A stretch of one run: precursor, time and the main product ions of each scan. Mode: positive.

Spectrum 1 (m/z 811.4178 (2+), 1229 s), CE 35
mz <- c(665.827, 666.486, 679.733, 680.465, 722.626, 727.961, 736.312, 736.989, 788.079, 788.987, 793.190, 994.407, 1065.430, 1066.459, 1164.433, 1165.478, 1221.434, 1222.508)
intensity <- c(23, 22, 55, 76, 27, 8, 97, 100, 33, 7, 14, 7, 15, 9, 30, 22, 19, 13)

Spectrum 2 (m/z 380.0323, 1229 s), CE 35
mz <- c(310.148, 311.210, 311.992)
intensity <- c(13, 46, 100)

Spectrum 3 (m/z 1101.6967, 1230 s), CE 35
mz <- c(339.150, 485.341, 486.274, 504.313, 536.141, 607.302, 647.301, 665.238, 891.460, 1043.311, 1083.540)
intensity <- c(7, 14, 9, 5, 5, 10, 26, 100, 5, 15, 20)

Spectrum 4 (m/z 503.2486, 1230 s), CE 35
mz <- c(191.018, 258.162, 261.940, 333.144, 335.245, 338.145, 346.280, 372.183, 404.115, 414.866, 427.266, 453.120, 459.759, 463.306, 464.478, 467.238, 477.452, 485.252)
intensity <- c(17, 11, 14, 17, 12, 15, 11, 13, 15, 21, 31, 14, 23, 17, 13, 16, 13, 100)

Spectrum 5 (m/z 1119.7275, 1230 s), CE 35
mz <- c(394.990, 636.728, 656.207, 681.965, 720.436, 876.368, 925.285, 927.049, 958.433, 978.746, 1033.320, 1083.409, 1091.501, 1095.400)
intensity <- c(11, 26, 23, 23, 11, 32, 52, 26, 12, 100, 9, 36, 25, 56)

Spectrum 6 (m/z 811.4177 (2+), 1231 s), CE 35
mz <- c(666.107, 680.058, 680.880, 722.620, 728.057, 736.328, 736.973, 787.760, 788.466, 793.018, 793.938, 1065.377, 1066.382, 1164.490, 1165.458, 1166.461, 1221.474, 1222.530)
intensity <- c(35, 100, 13, 29, 8, 86, 82, 13, 14, 10, 7, 14, 7, 30, 18, 6, 15, 12)

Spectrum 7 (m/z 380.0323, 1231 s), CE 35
mz <- c(310.078, 311.163, 311.996)
intensity <- c(12, 52, 100)

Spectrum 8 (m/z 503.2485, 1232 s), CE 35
mz <- c(242.052, 262.244, 343.116, 355.161, 371.117, 380.891, 394.765, 406.959, 411.180, 412.064, 428.393, 434.177, 453.439, 456.177, 466.422, 484.440, 485.314, 486.304)
intensity <- c(16, 48, 23, 18, 12, 9, 11, 10, 10, 16, 16, 10, 10, 14, 11, 25, 100, 16)

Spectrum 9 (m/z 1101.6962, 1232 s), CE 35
mz <- c(339.199, 485.269, 486.211, 504.217, 607.150, 647.272, 665.228, 891.333, 892.217, 970.464, 1043.309, 1083.542)
intensity <- c(6, 14, 6, 4, 14, 30, 100, 5, 4, 6, 16, 21)

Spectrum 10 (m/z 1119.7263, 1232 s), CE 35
mz <- c(499.365, 666.536, 736.388, 800.212, 835.594, 995.669, 1007.610, 1015.864, 1032.772, 1036.744, 1044.289, 1056.818, 1089.519)
intensity <- c(32, 34, 24, 42, 28, 83, 100, 64, 21, 61, 45, 29, 18)

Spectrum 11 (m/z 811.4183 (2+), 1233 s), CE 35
mz <- c(666.130, 679.731, 680.452, 722.607, 723.501, 727.671, 736.576, 737.350, 788.054, 788.947, 794.074, 1065.392, 1066.523, 1164.518, 1165.527, 1166.533, 1221.373, 1222.549)
intensity <- c(32, 35, 54, 17, 5, 7, 100, 24, 18, 6, 6, 10, 6, 21, 18, 6, 9, 10)

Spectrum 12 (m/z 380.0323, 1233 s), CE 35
mz <- c(310.012, 311.143, 312.003)
intensity <- c(10, 46, 100)

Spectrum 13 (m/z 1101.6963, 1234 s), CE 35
mz <- c(339.167, 485.208, 486.241, 504.234, 536.285, 598.387, 607.357, 647.318, 665.239, 891.481, 892.450, 1043.421, 1083.579)
intensity <- c(6, 18, 5, 8, 5, 5, 14, 30, 100, 4, 6, 16, 21)

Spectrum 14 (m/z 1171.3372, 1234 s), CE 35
mz <- c(511.074, 582.334, 798.213, 941.762, 1038.892, 1058.638)
intensity <- c(94, 55, 28, 46, 100, 31)

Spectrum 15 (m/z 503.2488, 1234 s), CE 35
mz <- c(186.926, 197.015, 242.127, 262.151, 297.138, 305.194, 308.200, 341.171, 379.105, 390.093, 410.859, 417.363, 427.927, 439.279, 465.164, 484.234, 485.310, 486.268)
intensity <- c(6, 5, 12, 51, 7, 4, 6, 7, 5, 5, 12, 9, 10, 7, 5, 5, 100, 17)

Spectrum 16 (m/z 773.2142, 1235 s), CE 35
mz <- c(302.052, 317.209, 359.214, 449.169, 478.948, 640.993)
intensity <- c(10, 100, 5, 8, 8, 8)

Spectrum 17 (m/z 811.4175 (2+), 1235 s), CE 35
mz <- c(666.117, 679.812, 680.484, 722.592, 723.495, 728.033, 736.588, 737.451, 788.079, 793.081, 994.364, 1065.409, 1066.444, 1164.470, 1165.430, 1221.477, 1222.502)
intensity <- c(24, 34, 38, 16, 4, 6, 100, 15, 16, 8, 4, 6, 7, 17, 14, 10, 8)

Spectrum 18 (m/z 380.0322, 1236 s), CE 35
mz <- c(310.076, 311.186, 311.995)
intensity <- c(11, 49, 100)

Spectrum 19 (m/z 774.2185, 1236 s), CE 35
mz <- c(317.132, 318.165, 359.068, 360.000, 414.067, 417.463, 450.063, 479.194, 480.224, 554.200, 580.356, 598.149, 604.188, 612.064, 640.702, 641.849, 688.258, 756.288)
intensity <- c(100, 37, 13, 7, 8, 8, 13, 7, 8, 10, 12, 21, 7, 15, 52, 29, 7, 15)

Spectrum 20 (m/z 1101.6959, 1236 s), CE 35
mz <- c(339.202, 485.299, 486.301, 504.156, 607.271, 647.374, 665.214, 891.229, 892.326, 970.438, 1043.293, 1083.559)
intensity <- c(6, 20, 8, 5, 8, 19, 100, 6, 4, 5, 17, 29)

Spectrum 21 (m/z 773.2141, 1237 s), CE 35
mz <- c(302.154, 317.061, 359.175, 449.165, 478.939, 640.767)
intensity <- c(8, 100, 5, 4, 8, 7)

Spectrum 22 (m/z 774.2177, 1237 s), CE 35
mz <- c(303.337, 317.271, 318.227, 449.251, 450.133, 479.916, 520.847, 590.399, 598.432, 627.202, 629.836, 640.759, 673.963, 732.476, 733.305, 739.659, 748.942, 756.013)
intensity <- c(16, 100, 93, 29, 40, 25, 20, 15, 27, 14, 20, 21, 22, 51, 20, 13, 21, 13)

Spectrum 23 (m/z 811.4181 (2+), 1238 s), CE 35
mz <- c(666.026, 680.054, 680.962, 722.397, 723.006, 727.619, 736.549, 737.417, 788.055, 792.737, 793.549, 994.356, 1065.422, 1066.394, 1164.475, 1165.438, 1221.440, 1222.463)
intensity <- c(25, 71, 11, 8, 13, 6, 100, 15, 16, 5, 8, 6, 9, 6, 21, 15, 10, 8)

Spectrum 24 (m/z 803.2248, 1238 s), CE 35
mz <- c(332.135, 347.161, 389.022, 509.053, 641.032, 671.754)
intensity <- c(17, 100, 7, 5, 5, 5)

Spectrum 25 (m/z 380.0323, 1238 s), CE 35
mz <- c(309.980, 311.044, 311.960)
intensity <- c(10, 40, 100)

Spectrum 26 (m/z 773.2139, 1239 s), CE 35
mz <- c(302.172, 317.145, 359.167, 448.974, 478.959, 640.966)
intensity <- c(10, 100, 7, 7, 9, 10)

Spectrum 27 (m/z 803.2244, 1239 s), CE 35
mz <- c(332.092, 347.128, 389.215, 479.190, 491.027, 508.971, 641.011, 729.393)
intensity <- c(10, 100, 13, 7, 5, 6, 8, 5)

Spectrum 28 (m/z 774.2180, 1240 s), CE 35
mz <- c(252.171, 302.200, 305.306, 317.157, 318.104, 384.175, 450.299, 501.194, 594.319, 598.217, 611.243, 651.276, 700.033, 724.042, 730.886, 748.771, 749.506, 758.062)
intensity <- c(9, 11, 9, 64, 100, 14, 12, 9, 9, 28, 10, 21, 16, 16, 9, 10, 18, 27)

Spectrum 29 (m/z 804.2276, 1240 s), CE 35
mz <- c(332.150, 333.156, 347.100, 348.223, 389.234, 479.414, 480.251, 642.237, 659.102, 671.766, 673.019, 715.855, 720.542, 729.465, 730.420, 744.327, 763.766, 786.384)
intensity <- c(14, 9, 97, 100, 12, 11, 12, 9, 8, 17, 36, 9, 11, 49, 7, 8, 14, 15)

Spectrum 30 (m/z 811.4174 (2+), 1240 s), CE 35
mz <- c(666.105, 666.943, 680.034, 681.009, 722.649, 727.649, 736.578, 737.434, 787.790, 788.489, 793.589, 994.420, 1065.357, 1066.408, 1164.476, 1165.493, 1221.669, 1222.550)
intensity <- c(21, 5, 66, 12, 19, 6, 100, 17, 7, 12, 8, 5, 7, 6, 15, 15, 10, 6)

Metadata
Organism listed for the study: Spinacia oleracea
Mass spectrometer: LTQ-FT (Thermo Fisher Scientific)
Sample: tissue: leaf; treatment: no film; cultivar: Wasesaradaakari
Accession: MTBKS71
